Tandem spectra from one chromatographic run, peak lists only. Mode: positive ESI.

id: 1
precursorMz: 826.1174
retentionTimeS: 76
ms2:
  146.060: 3
  188.071: 50
  189.073: 6
  205.098: 17
  206.101: 2
  622.029: 100
  623.030: 14

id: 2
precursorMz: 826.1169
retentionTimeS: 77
ms2:
  188.071: 49
  189.074: 5
  205.097: 17
  206.100: 2
  622.029: 100
  623.032: 13
  624.038: 2

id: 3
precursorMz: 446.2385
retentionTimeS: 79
ms2:
  86.097: 21
  126.094: 6
  130.049: 30
  132.083: 6
  139.119: 7
  146.060: 27
  147.075: 24
  148.109: 7
  159.094: 9
  166.089: 7
  170.053: 6
  188.071: 100
  189.075: 13
  217.077: 8
  227.105: 13
  244.133: 29
  245.111: 7
  309.181: 6

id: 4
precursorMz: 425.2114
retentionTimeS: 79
ms2:
  120.011: 7
  129.102: 14
  130.107: 6
  147.076: 21
  148.059: 16
  154.144: 7
  157.135: 10
  179.013: 7
  192.035: 10
  194.119: 7
  226.097: 6
  227.103: 20
  228.039: 7
  244.128: 100
  259.095: 11
  313.053: 8
  331.115: 7
  354.172: 6

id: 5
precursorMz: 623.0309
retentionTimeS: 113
ms2:
  289.942: 5
  290.928: 4
  331.954: 9
  351.962: 5
  353.959: 4
  393.971: 21
  413.979: 13
  415.972: 14
  455.988: 18
  457.980: 6
  475.993: 17
  477.990: 37
  478.987: 5
  540.006: 95
  541.010: 10
  558.017: 36
  559.017: 4
  623.033: 100

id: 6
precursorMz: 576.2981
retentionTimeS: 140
ms2:
  110.072: 8
  120.083: 7
  204.108: 5
  213.121: 6
  217.126: 20
  235.115: 6
  245.129: 12
  249.096: 6
  314.172: 100
  315.174: 15
  331.163: 21
  339.201: 5
  350.198: 7
  363.181: 11
  364.185: 8
  428.219: 15
  574.333: 7
  576.298: 13

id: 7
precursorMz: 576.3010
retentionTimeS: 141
ms2:
  110.070: 2
  120.077: 3
  155.094: 3
  195.115: 3
  213.126: 2
  217.119: 20
  245.128: 9
  266.124: 12
  314.171: 100
  315.174: 18
  363.177: 9
  419.720: 4
  420.210: 3
  428.214: 6
  500.233: 4
  501.238: 3
  573.323: 7
  576.297: 12

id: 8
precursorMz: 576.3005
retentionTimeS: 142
ms2:
  110.072: 3
  155.091: 5
  183.151: 4
  195.114: 4
  217.119: 32
  235.119: 7
  245.127: 7
  266.127: 11
  296.161: 4
  314.171: 100
  315.173: 21
  316.179: 4
  363.177: 10
  419.722: 6
  428.213: 8
  545.318: 3
  573.312: 8
  576.306: 6

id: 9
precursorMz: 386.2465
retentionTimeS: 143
ms2:
  101.071: 23
  110.071: 87
  155.092: 40
  183.149: 82
  189.122: 23
  197.128: 39
  199.108: 22
  207.127: 26
  211.145: 48
  217.117: 49
  235.117: 49
  249.098: 41
  259.135: 20
  266.125: 100
  286.176: 91
  296.161: 20
  345.166: 16
  363.178: 35

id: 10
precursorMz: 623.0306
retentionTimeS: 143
ms2:
  289.940: 7
  291.941: 6
  331.955: 11
  349.962: 5
  351.957: 5
  353.953: 7
  393.971: 21
  413.977: 12
  415.971: 18
  455.985: 19
  457.977: 7
  475.993: 21
  477.989: 39
  540.006: 100
  541.010: 15
  558.015: 33
  559.017: 6
  623.031: 92

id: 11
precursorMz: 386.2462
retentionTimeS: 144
ms2:
  84.044: 7
  110.071: 100
  155.093: 51
  183.148: 40
  189.123: 15
  191.081: 7
  207.123: 19
  208.108: 8
  211.143: 10
  221.104: 14
  235.119: 23
  248.116: 8
  249.099: 25
  266.124: 35
  286.177: 16
  300.145: 7
  328.145: 8
  363.176: 15

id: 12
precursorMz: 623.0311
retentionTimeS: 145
ms2:
  289.942: 4
  291.939: 4
  331.953: 9
  351.957: 6
  353.955: 5
  393.970: 22
  395.967: 4
  413.976: 13
  415.972: 14
  455.985: 18
  457.983: 6
  475.992: 19
  477.988: 31
  478.994: 4
  540.005: 100
  541.008: 10
  558.017: 35
  623.029: 87

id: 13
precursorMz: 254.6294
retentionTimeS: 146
ms2:
  84.044: 16
  86.096: 5
  93.043: 8
  94.066: 4
  110.072: 100
  111.080: 11
  121.064: 4
  124.036: 4
  129.101: 4
  134.059: 4
  143.117: 9
  145.078: 4
  150.044: 4
  156.075: 6
  178.144: 4
  199.106: 4
  210.056: 17
  227.115: 9

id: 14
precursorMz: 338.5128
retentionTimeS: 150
ms2:
  84.080: 18
  110.071: 100
  120.079: 16
  129.103: 23
  130.086: 15
  139.122: 15
  147.113: 30
  155.093: 10
  180.075: 12
  184.105: 9
  211.108: 8
  217.134: 26
  226.155: 13
  244.166: 74
  245.166: 12
  248.153: 8
  266.159: 29
  269.112: 8

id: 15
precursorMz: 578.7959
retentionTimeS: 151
ms2:
  120.079: 4
  203.106: 9
  217.118: 100
  218.124: 10
  226.118: 4
  235.124: 4
  245.129: 4
  246.132: 5
  266.122: 4
  314.172: 32
  315.176: 10
  323.174: 4
  354.180: 8
  477.228: 4
  559.263: 4
  573.312: 5
  577.265: 4
  578.798: 13

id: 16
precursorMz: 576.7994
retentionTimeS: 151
ms2:
  86.096: 8
  171.111: 6
  217.119: 100
  218.118: 5
  235.119: 6
  243.153: 5
  244.126: 10
  245.127: 15
  266.127: 6
  288.190: 8
  314.172: 46
  315.171: 5
  331.163: 10
  332.150: 7
  354.182: 8
  428.214: 14
  429.230: 6
  575.282: 21

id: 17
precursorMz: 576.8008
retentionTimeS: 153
ms2:
  129.100: 5
  147.079: 4
  183.152: 4
  203.104: 4
  211.147: 4
  217.117: 100
  218.126: 12
  230.110: 5
  245.129: 26
  266.128: 4
  314.171: 31
  330.201: 4
  331.166: 9
  354.173: 9
  363.173: 5
  428.208: 9
  574.319: 4
  575.279: 16

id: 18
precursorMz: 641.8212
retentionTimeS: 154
ms2:
  102.055: 6
  126.058: 10
  130.052: 6
  195.109: 6
  198.126: 6
  217.114: 20
  249.092: 6
  279.115: 7
  314.169: 100
  315.176: 11
  316.167: 7
  485.733: 6
  486.238: 7
  505.129: 6
  534.916: 7
  573.295: 11
  628.296: 6
  639.322: 6

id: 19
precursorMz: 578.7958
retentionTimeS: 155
ms2:
  116.073: 3
  120.068: 3
  129.101: 3
  203.095: 3
  217.118: 100
  218.123: 12
  226.120: 3
  229.117: 5
  231.102: 3
  245.129: 4
  246.130: 3
  314.173: 17
  331.161: 3
  337.149: 4
  354.179: 6
  469.211: 6
  576.289: 3
  578.792: 5

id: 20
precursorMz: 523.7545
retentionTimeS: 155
ms2:
  129.102: 4
  133.066: 5
  183.146: 9
  199.106: 10
  201.123: 12
  211.140: 6
  217.119: 100
  218.123: 10
  230.121: 4
  231.094: 5
  244.090: 10
  244.130: 5
  245.111: 19
  259.103: 5
  314.171: 48
  315.177: 11
  344.194: 5
  346.186: 5

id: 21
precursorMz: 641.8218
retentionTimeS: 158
ms2:
  166.064: 4
  195.113: 6
  215.133: 5
  217.116: 15
  230.116: 6
  244.124: 4
  263.104: 3
  269.108: 17
  296.165: 4
  314.169: 100
  315.171: 9
  332.149: 4
  397.173: 10
  477.264: 4
  491.234: 4
  573.310: 9
  639.301: 4
  641.829: 7

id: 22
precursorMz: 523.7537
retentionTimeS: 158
ms2:
  84.080: 5
  129.066: 4
  129.103: 6
  133.062: 6
  147.075: 4
  201.124: 15
  217.118: 100
  218.123: 10
  229.119: 13
  244.092: 10
  244.126: 8
  245.113: 18
  246.113: 4
  314.172: 12
  358.167: 3
  443.217: 3
  472.273: 4
  474.218: 3

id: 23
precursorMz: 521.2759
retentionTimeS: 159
ms2:
  86.097: 5
  129.102: 26
  133.061: 5
  199.107: 12
  201.124: 36
  217.118: 100
  218.123: 9
  229.117: 26
  230.120: 7
  242.188: 6
  244.093: 9
  244.133: 5
  245.112: 41
  246.117: 8
  259.096: 6
  344.178: 5
  358.161: 7
  443.214: 10

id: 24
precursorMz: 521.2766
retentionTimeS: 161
ms2:
  129.102: 22
  185.129: 5
  201.121: 18
  217.118: 100
  218.120: 12
  229.120: 23
  230.122: 5
  244.093: 8
  244.129: 7
  245.115: 42
  246.114: 7
  259.092: 6
  314.166: 6
  358.158: 6
  359.121: 5
  394.162: 6
  443.215: 9
  487.216: 7

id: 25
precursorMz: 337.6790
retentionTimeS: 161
ms2:
  84.080: 7
  110.071: 11
  129.105: 12
  130.050: 15
  136.077: 14
  143.119: 55
  147.076: 59
  148.080: 7
  156.076: 8
  158.094: 7
  197.096: 8
  227.102: 33
  233.128: 59
  234.129: 12
  244.129: 100
  244.164: 17
  245.131: 13
  261.124: 22

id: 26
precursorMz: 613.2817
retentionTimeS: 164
ms2:
  130.046: 11
  185.092: 26
  199.109: 32
  214.134: 12
  217.125: 16
  226.116: 11
  227.101: 100
  228.109: 21
  229.118: 20
  244.126: 18
  258.141: 10
  314.168: 28
  321.155: 14
  326.161: 11
  339.166: 14
  344.180: 69
  345.191: 21
  349.149: 11

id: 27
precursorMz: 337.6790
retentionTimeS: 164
ms2:
  110.072: 4
  130.050: 29
  131.053: 3
  136.075: 23
  137.078: 4
  143.118: 62
  144.123: 5
  147.076: 61
  148.078: 5
  171.112: 11
  197.128: 3
  227.102: 27
  233.129: 49
  234.130: 10
  244.129: 100
  245.132: 14
  246.133: 4
  261.124: 13

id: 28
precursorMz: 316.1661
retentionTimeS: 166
ms2:
  84.044: 6
  112.086: 13
  115.087: 5
  120.080: 9
  129.102: 28
  130.048: 7
  183.123: 17
  195.077: 7
  200.151: 18
  213.087: 17
  222.124: 8
  227.114: 13
  240.134: 11
  241.135: 7
  255.108: 11
  258.158: 6
  272.135: 100
  273.139: 9

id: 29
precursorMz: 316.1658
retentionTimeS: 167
ms2:
  84.082: 9
  112.086: 12
  120.080: 10
  129.102: 28
  157.109: 9
  183.124: 24
  195.076: 9
  200.150: 28
  213.086: 26
  222.124: 8
  227.113: 12
  229.156: 5
  240.134: 9
  255.108: 14
  258.157: 5
  272.135: 100
  273.138: 14
  309.189: 5

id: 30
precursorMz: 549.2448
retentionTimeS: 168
ms2:
  101.070: 6
  183.149: 12
  195.076: 6
  211.144: 24
  213.087: 7
  229.155: 81
  230.155: 11
  241.082: 13
  244.092: 6
  244.129: 100
  258.109: 6
  310.213: 7
  316.187: 11
  343.198: 6
  369.139: 17
  483.190: 7
  501.192: 8
  547.248: 14

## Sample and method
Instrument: maXis
Dataset: Bile Acid Bioreactor Samples
